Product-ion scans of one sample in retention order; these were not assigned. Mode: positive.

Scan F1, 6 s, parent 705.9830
582.023 <84>
602.021 <160>
644.014 <999>
645.005 <89>
685.985 <64>
705.983 <132>

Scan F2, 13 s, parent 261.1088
82.999 <46>
84.961 <107>
86.098 <48>
98.976 <111>
108.963 <238>
110.073 <52>
116.988 <94>
126.973 <300>
134.998 <121>
138.972 <262>
144.984 <282>
153.009 <60>
154.968 <200>
156.962 <70>
162.011 <50>
162.994 <528>
166.978 <58>
172.979 <191>
182.964 <270>
190.989 <485>
200.973 <432>
214.984 <47>
218.984 <999>

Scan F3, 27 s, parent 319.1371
84.083 <25>
112.991 <8>
125.022 <10>
126.093 <12>
140.068 <10>
141.051 <8>
155.086 <8>
163.085 <9>
171.063 <54>
182.066 <10>
186.088 <9>
201.049 <13>
201.074 <127>
202.079 <12>
246.056 <11>
301.124 <10>
317.186 <8>
319.137 <999>

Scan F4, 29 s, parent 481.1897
169.053 <11>
175.027 <23>
182.065 <23>
190.997 <13>
197.025 <15>
243.085 <12>
249.087 <18>
261.094 <38>
262.096 <12>
301.128 <13>
319.139 <101>
320.136 <17>
321.148 <14>
363.122 <21>
421.170 <75>
422.175 <16>
433.167 <19>
463.182 <86>
481.190 <999>

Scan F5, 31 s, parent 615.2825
201.072 <13>
319.137 <999>
320.141 <134>
321.152 <309>
322.157 <34>
377.111 <15>
481.187 <13>

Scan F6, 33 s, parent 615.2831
201.074 <12>
317.127 <10>
319.137 <999>
320.140 <141>
321.153 <382>
322.155 <30>
377.109 <30>
481.190 <12>

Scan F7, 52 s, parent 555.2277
273.021 <31>
385.514 <31>
463.174 <136>
555.227 <999>

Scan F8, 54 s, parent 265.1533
124.063 <61>
149.104 <51>
163.087 <92>
165.103 <999>
166.104 <122>
174.053 <53>
176.093 <54>
200.000 <182>
202.019 <49>
218.015 <191>
236.023 <177>
237.025 <56>
238.038 <61>
249.144 <59>
254.033 <106>
265.155 <671>

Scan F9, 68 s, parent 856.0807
233.079 <99>
234.090 <37>
235.058 <999>
236.062 <137>
237.061 <73>
644.013 <322>

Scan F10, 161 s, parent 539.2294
301.126 <69>
303.085 <155>
421.162 <52>
479.216 <64>
539.230 <999>

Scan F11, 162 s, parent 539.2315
151.040 <57>
200.955 <51>
301.130 <84>
303.083 <126>
361.137 <57>
521.237 <57>
539.230 <999>

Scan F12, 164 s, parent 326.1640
84.962 <58>
107.049 <240>
127.011 <67>
140.067 <59>
148.063 <306>
149.063 <70>
207.112 <249>
208.118 <66>
220.118 <999>
221.123 <195>
326.161 <290>

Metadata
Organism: Homo sapiens
Mass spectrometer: maXis
Study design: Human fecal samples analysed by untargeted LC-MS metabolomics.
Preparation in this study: C18 reversed-phase UPLC coupled to Bruker Daltonics maXis Impact QTOF mass spectrometer.
Method: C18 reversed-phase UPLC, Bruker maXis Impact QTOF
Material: feces
Study: ONR - Human- QTOF
Repository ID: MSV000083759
